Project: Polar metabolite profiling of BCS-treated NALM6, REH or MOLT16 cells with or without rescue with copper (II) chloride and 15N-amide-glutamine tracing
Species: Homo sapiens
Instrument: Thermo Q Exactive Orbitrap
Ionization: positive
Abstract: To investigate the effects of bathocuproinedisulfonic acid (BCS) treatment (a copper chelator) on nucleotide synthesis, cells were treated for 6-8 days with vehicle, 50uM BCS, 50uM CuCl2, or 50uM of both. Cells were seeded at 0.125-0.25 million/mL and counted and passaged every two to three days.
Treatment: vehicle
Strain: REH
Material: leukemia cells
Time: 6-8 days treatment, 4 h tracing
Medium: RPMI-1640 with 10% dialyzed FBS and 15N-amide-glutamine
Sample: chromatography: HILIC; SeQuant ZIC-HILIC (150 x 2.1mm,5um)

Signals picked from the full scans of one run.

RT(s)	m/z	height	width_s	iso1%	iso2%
250	481.048	1.3e6	10	-	-
254	85.076	4.7e6	17	5	-
255	143.082	5.8e6	29	6	-
261	218.139	1.3e6	29	12	-
264	117.085	2.0e6	10	-	-
271	148.061	2.9e6	9	-	-
271	85.076	2.1e6	7	-	-
276	289.054	8.6e6	26	12	2
276	143.082	1.8e6	13	-	-
283	148.061	5.3e6	12	-	-
292	140.082	1.8e6	19	-	-
293	166.086	8.8e6	26	10	-
293	148.061	6.3e6	12	-	-
293	175.110	1.2e6	26	-	-
295	176.114	1.5e7	19	-	-
295	129.105	8.6e6	25	-	-
295	120.081	4.0e6	23	-	-
296	201.087	1.3e6	43	-	-
297	220.118	1.6e6	83	10	-
299	89.997	1.1e6	45	-	-
300	98.071	7.4e6	7	-	-
302	186.076	4.0e6	28	-	-
302	413.993	1.1e6	7	-	-
305	481.048	1.4e6	6	20	-
309	148.061	6.7e6	16	-	-
309	255.043	5.0e6	32	-	-
311	241.027	4.4e6	10	8	4
311	364.988	2.4e6	12	-	-
311	202.071	1.1e6	26	12	-
313	168.012	1.4e6	13	-	-
313	365.996	1.3e6	10	-	-
318	173.092	8.7e6	22	7	-
318	111.055	1.5e6	20	8	-
318	129.066	1.5e6	20	-	-
318	88.076	1.2e6	20	-	-
318	89.997	1.2e6	19	-	-
318	140.082	1.2e6	25	-	-
322	413.982	9.9e5	52	-	-
329	414.005	1.2e8	70	17	8
329	811.973	6.1e6	68	-	-
329	378.967	1.7e6	84	21	-
331	418.960	5.0e6	45	16	8
331	814.930	4.9e6	45	37	22
337	809.974	2.5e7	68	37	-
337	287.086	4.1e6	20	14	-
337	192.087	3.9e6	32	7	-
337	812.974	1.9e6	80	32	11
337	89.997	1.2e6	16	-	-
337	215.066	1.0e6	19	-	-
338	127.062	1.7e6	22	-	-
339	481.048	9.9e5	12	21	-
341	415.097	1.0e7	15	18	3
341	337.030	1.4e6	154	14	-
342	301.048	5.3e6	19	11	4
342	204.123	4.0e6	20	9	-
342	438.059	3.1e6	19	19	4
342	129.056	1.4e6	19	-	-
342	431.092	1.1e6	17	20	-
344	148.061	3.4e6	28	-	-
344	158.045	1.2e6	19	-	-
350	132.102	2.4e7	17	8	-
350	139.119	1.4e7	17	-	-
350	86.097	5.8e6	29	-	-
350	92.110	2.9e6	16	-	-
350	118.086	2.3e6	22	-	-
350	263.075	1.6e6	33	13	-
353	85.076	8.8e6	9	5	-
357	132.102	2.1e7	7	-	-
357	139.119	1.2e7	7	-	-
357	120.066	4.8e6	12	-	-
358	284.069	7.5e6	20	13	5
358	92.110	2.5e6	12	-	-
358	126.103	1.8e6	20	6	5
358	112.087	1.6e6	26	-	-
358	101.071	1.4e6	19	-	-
358	103.087	1.4e6	16	-	-
358	87.092	1.2e6	17	-	-
358	153.114	1.2e6	20	-	-
358	128.118	1.1e6	19	-	-
358	151.098	1.0e6	46	-	-
360	231.097	1.1e6	51	-	-
366	118.086	1.6e6	12	-	-
371	156.072	1.1e7	9	-	-
371	150.059	6.5e6	10	7	-
371	203.103	5.4e6	39	9	30
371	188.071	2.5e6	20	11	12
376	98.071	1.9e7	13	-	-
376	140.082	2.2e6	65	5	-
376	81.045	2.0e6	13	-	-
376	163.098	1.5e6	39	8	-
376	123.079	1.1e6	7	-	-
376	99.079	1.0e6	13	-	-
377	102.055	1.1e7	17	-	-
377	83.060	1.4e6	79	-	-
379	85.076	8.0e6	12	5	-
380	138.049	4.1e6	25	-	-
380	133.032	2.5e6	25	-	-
382	192.051	1.0e6	32	-	-
383	124.087	1.3e8	15	7	-
383	120.066	1.2e7	39	4	-
383	90.055	1.5e6	32	-	-
383	125.084	1.4e6	15	-	-
386	150.059	4.7e6	10	-	-
390	141.066	3.9e6	19	6	-
390	214.071	9.9e5	35	11	-
392	159.077	3.5e6	19	7	-
392	232.081	1.4e6	37	9	-
396	125.090	5.7e6	16	-	-
398	99.079	1.2e6	13	-	-
399	126.103	1.9e6	7	-	-
399	128.118	1.7e6	6	-	-
399	87.092	1.4e6	6	-	-
399	119.082	1.2e6	6	-	-
404	146.118	1.9e6	15	7	-
408	85.076	6.1e6	7	-	-
424	118.086	3.0e6	13	6	-
426	158.154	2.1e6	18	8	-
426	122.085	2.1e6	4	-	-
426	222.097	1.6e6	28	-	-
427	120.066	3.6e7	15	5	-
429	118.086	3.0e6	10	6	-
429	171.149	2.4e6	691	-	-
429	124.100	2.0e6	19	-	-
431	197.001	1.3e6	21	7	4
433	165.051	1.0e6	28	11	-
434	120.066	2.5e7	10	-	-
439	116.071	7.4e7	21	0	-
439	124.087	6.3e7	6	7	-
439	122.085	1.0e7	19	-	-
439	117.074	4.1e6	21	2	-
439	273.071	1.1e6	13	-	-
440	157.061	7.5e6	12	7	-
440	70.065	1.8e6	19	5	-
442	275.087	8.0e6	16	12	2
442	257.076	5.8e6	12	11	-
442	139.050	3.8e6	10	6	-
442	276.070	2.4e6	12	10	6
442	127.050	1.5e6	12	-	-
442	192.051	1.4e6	13	7	17
442	229.082	1.2e6	15	11	-
443	98.071	1.5e7	4	-	-
443	303.081	1.9e6	12	12	-
445	103.087	1.5e6	7	-	-
446	124.087	1.2e8	13	7	-
446	120.066	1.8e7	6	-	-
446	101.071	1.0e6	7	-	-
446	126.103	1.0e6	16	-	-
448	98.071	1.9e7	9	4	-
448	85.076	7.4e6	9	-	-
448	99.079	1.4e6	10	-	-
448	136.076	1.3e6	4	-	-
448	81.045	1.3e6	12	-	-
449	378.138	3.6e6	12	16	-
449	247.092	1.3e6	16	11	-
451	245.065	6.9e6	18	11	-
451	256.092	6.4e6	18	11	2
451	145.100	2.2e6	15	-	-
451	136.076	1.9e6	12	-	-
451	174.085	1.8e6	15	-	-
451	382.133	1.6e6	24	-	-
451	165.055	1.6e6	15	9	-
451	124.090	1.3e6	9	-	-
451	115.039	1.1e6	18	-	-
452	263.075	2.4e7	21	10	2
452	192.109	9.9e6	13	-	-
452	182.081	6.8e6	15	8	-
452	285.057	1.4e6	19	-	-
459	189.087	4.6e6	18	7	-
459	171.077	1.9e6	16	-	-
459	146.118	1.0e6	6	-	-
461	85.076	3.8e6	6	-	-
461	118.086	2.5e6	18	-	-
464	100.063	1.2e6	13	-	-
467	162.113	7.9e6	16	7	-
467	122.081	1.3e6	9	-	-
468	146.118	2.6e6	12	7	-
471	185.092	2.3e6	10	-	-
471	156.029	1.7e6	18	-	-
471	191.103	1.4e6	25	-	-
471	137.082	1.3e6	44	-	-
471	278.086	1.2e6	18	13	-
473	98.071	2.9e7	13	4	-
473	85.076	3.1e6	6	-	-
473	99.079	2.5e6	4	-	-
473	140.082	2.4e6	59	7	-
473	81.045	1.8e6	13	-	-
474	116.071	1.1e7	7	6	-
477	274.103	4.5e6	18	12	-
477	230.027	3.3e6	34	-	-
477	229.082	2.0e6	12	11	-
477	230.113	1.0e6	6	-	-
479	125.084	1.5e6	31	-	-
480	124.087	1.4e8	31	7	-
480	179.093	1.8e6	63	8	-
483	250.105	4.6e6	13	9	-
483	166.053	4.4e6	4	-	-
483	208.045	1.9e6	43	-	-
483	261.107	1.7e6	15	10	-
483	232.081	1.4e6	21	9	-
485	329.060	2.1e6	13	10	-
488	120.066	1.1e7	18	-	-
488	166.054	5.6e6	9	5	-
489	163.098	1.5e6	56	8	-
491	99.079	1.8e6	7	-	-
491	139.050	1.5e6	7	-	-
491	81.045	1.4e6	7	-	-
491	99.075	1.0e6	7	6	-
492	203.067	5.4e7	16	8	1
492	185.056	3.2e7	7	7	1
492	167.045	1.4e7	7	8	-
492	137.035	1.4e7	7	6	-
492	155.045	3.8e6	16	6	-
492	225.048	2.0e6	7	-	-
492	121.040	1.3e6	4	-	-
492	204.087	1.1e6	16	-	-
495	85.076	1.1e6	6	-	-
501	217.082	6.0e6	7	8	-
501	178.071	4.6e6	10	6	-
501	323.011	3.9e6	9	6	7
501	250.092	3.8e6	12	11	-
501	275.087	3.4e6	9	-	-
501	247.092	2.7e6	7	9	-
501	118.086	2.3e6	6	-	-
501	319.004	2.2e6	10	9	9
501	274.103	1.6e6	10	-	-
501	187.072	1.4e6	16	-	-
502	192.051	6.7e7	21	7	1
507	102.055	4.7e6	18	-	-
507	74.097	1.9e6	21	-	-
508	116.071	4.5e6	13	-	-
510	104.071	1.4e6	31	-	-
513	148.061	1.6e6	22	-	-
513	150.076	1.2e6	16	-	-
514	165.087	9.2e6	13	5	-
514	219.097	8.2e6	10	8	-
514	202.035	4.8e6	13	7	-
514	257.076	4.6e6	9	9	-
514	304.065	2.5e6	9	12	-
514	201.087	2.5e6	7	-	-
514	185.092	2.2e6	12	-	-
514	137.035	2.1e6	7	-	-
514	263.086	1.8e6	7	12	-
514	319.076	1.5e6	7	-	-
514	231.097	1.4e6	9	-	-
514	166.071	1.4e6	12	-	-
514	191.067	1.3e6	31	-	-
514	359.071	1.2e6	18	17	-
514	238.092	1.1e6	7	-	-
514	156.029	1.1e6	9	-	-
514	171.113	1.0e6	7	-	-
516	98.071	1.0e7	9	-	-
516	212.095	7.5e6	13	-	-
516	174.040	4.3e6	12	6	-
516	230.027	3.4e6	7	7	-
516	293.097	2.6e6	12	10	-
516	232.042	2.5e6	9	-	-
516	294.081	2.2e6	10	11	-
516	711.066	2.1e6	10	-	-
516	190.035	1.6e6	12	-	-
516	194.066	1.5e6	12	-	-
516	276.070	1.5e6	7	-	-
516	322.075	1.4e6	10	10	-
516	278.086	1.2e6	13	15	-
516	214.032	9.9e5	7	-	-
517	168.012	1.3e6	7	-	-
520	185.056	9.8e6	15	8	-
520	167.045	3.7e6	15	7	-
520	713.063	2.9e6	10	-	-
520	715.060	2.2e6	10	-	-
520	132.077	1.7e6	4	-	-
520	709.069	1.3e6	10	-	-
520	717.057	1.3e6	10	-	-
520	338.049	1.2e6	10	-	-
521	203.067	3.5e7	10	8	1
521	412.116	2.5e6	7	15	-
521	215.066	1.9e6	10	-	-
524	132.066	1.0e8	10	0	1
524	441.162	1.6e7	15	22	4
524	120.066	1.1e7	4	3	-
524	233.076	8.7e6	10	6	-
524	133.069	5.9e6	15	11	-
524	225.048	1.8e6	10	8	-
524	362.082	9.9e5	6	-	-
526	125.076	5.2e6	6	-	-
526	102.055	2.4e6	10	-	-
526	86.060	1.9e6	12	6	-
526	125.000	1.5e6	7	-	-
527	104.107	5.6e6	6	-	-
530	94.062	1.7e6	6	-	-
532	258.109	3.6e8	18	9	1
532	125.090	4.1e6	15	-	-
532	90.055	2.8e6	6	-	-
532	280.091	2.8e6	16	11	-
532	116.071	2.2e6	6	-	-
532	74.097	2.1e6	10	-	-
532	130.063	1.7e6	13	-	-
532	106.086	1.5e6	12	-	-
532	105.110	1.2e6	7	-	-
533	125.000	1.9e6	12	-	-
535	98.071	1.2e7	7	-	-
535	184.074	2.3e6	13	-	-
535	247.092	1.0e6	19	-	-
536	258.098	1.7e6	21	-	-
539	156.077	6.3e6	13	6	-
539	275.087	2.1e6	15	-	-
539	336.088	1.9e6	19	-	-
539	118.079	1.3e6	15	-	-
539	430.108	1.2e6	10	20	-
541	170.058	1.9e7	12	5	-
541	165.088	1.0e7	13	-	-
541	345.055	4.1e6	13	17	-
541	148.061	1.7e6	10	-	-
541	355.067	1.3e6	18	16	-
541	367.037	1.1e6	10	17	-
541	248.035	1.1e6	10	-	-
541	268.102	1.0e6	13	-	-
545	664.115	1.3e7	9	25	14
545	146.093	2.2e6	10	-	-
545	116.071	1.4e6	9	-	-
546	104.107	1.9e7	10	-	-
546	84.044	9.3e6	4	-	-
546	147.077	6.0e6	6	-	-
546	131.053	5.5e6	7	-	-
546	125.090	3.8e6	4	-	-
546	120.066	2.7e6	13	-	-
546	74.097	2.1e6	10	-	-
548	84.044	1.0e7	7	-	-
548	148.062	1.8e6	6	-	-
549	124.087	9.3e7	7	7	-
551	102.068	5.9e6	7	6	-
551	148.121	1.2e6	10	-	-
552	123.055	1.1e6	18	-	-
552	110.027	1.0e6	19	-	-
554	148.074	5.0e8	10	6	1
554	130.050	4.2e8	13	5	1
554	131.047	1.0e8	12	6	1
554	126.022	3.5e7	9	2	4
554	84.044	2.2e7	10	5	-
554	171.077	1.2e7	10	8	-
554	147.077	1.1e7	10	12	20
554	249.107	4.4e6	20	11	-
554	201.051	1.5e6	9	-	-
554	251.036	1.4e6	7	-	-
555	133.061	9.7e6	4	-	-
555	219.061	1.4e6	13	-	-
557	232.081	2.5e6	15	11	-
558	268.102	1.9e6	19	-	-
558	209.077	1.4e6	16	-	-
558	130.012	9.9e5	13	-	-
560	179.093	1.6e6	20	-	-
560	130.056	1.4e6	13	-	-
560	140.082	1.1e6	16	-	-
561	233.076	6.2e6	17	9	-
561	116.034	3.3e6	6	-	-
561	360.060	2.2e6	17	-	-
563	133.061	7.9e7	6	5	1
563	333.085	5.4e7	22	-	-
563	177.040	1.2e7	19	6	4
563	131.053	1.1e7	10	-	-
563	361.056	9.0e6	17	12	3
563	87.055	5.6e6	6	-	-
563	378.082	3.2e6	20	16	-
563	174.040	3.2e6	20	-	-
563	141.018	2.3e6	15	-	-
563	194.066	2.2e6	20	9	-
563	90.055	2.0e6	16	-	-
563	493.111	1.3e6	13	-	-
563	95.013	1.0e6	9	-	-
563	215.066	1.0e6	17	-	-
564	124.087	5.0e7	7	-	-
564	263.086	3.8e7	12	10	2
564	245.076	3.4e6	12	11	-
564	293.097	3.0e6	20	11	-
564	199.022	2.4e6	15	-	-
564	129.018	1.9e6	16	-	-
564	232.042	1.4e6	13	-	-
564	188.056	1.1e6	13	-	-
565	218.066	1.4e6	15	-	-
567	383.038	7.3e6	15	14	3
567	334.089	6.4e6	22	9	44
567	335.081	2.0e6	22	-	-
567	382.041	1.8e6	16	-	-
567	322.075	1.7e6	22	-	-
567	321.091	1.5e6	16	17	-
567	537.042	1.1e6	34	22	-
568	347.071	1.3e7	12	12	3
568	224.076	9.3e6	9	8	-
568	192.051	8.5e6	20	6	-
568	257.076	7.3e6	12	12	-
568	191.067	6.8e6	13	5	-
568	294.081	6.6e6	9	11	-
568	329.060	5.9e6	10	13	-
568	250.091	4.6e6	13	8	-
568	210.061	2.8e6	20	-	-
568	239.066	2.2e6	10	12	-
568	141.018	2.2e6	6	-	-
568	276.070	1.8e6	16	12	-
568	275.087	1.8e6	23	9	-
568	166.071	1.6e6	18	-	-
568	190.071	1.2e6	13	-	-
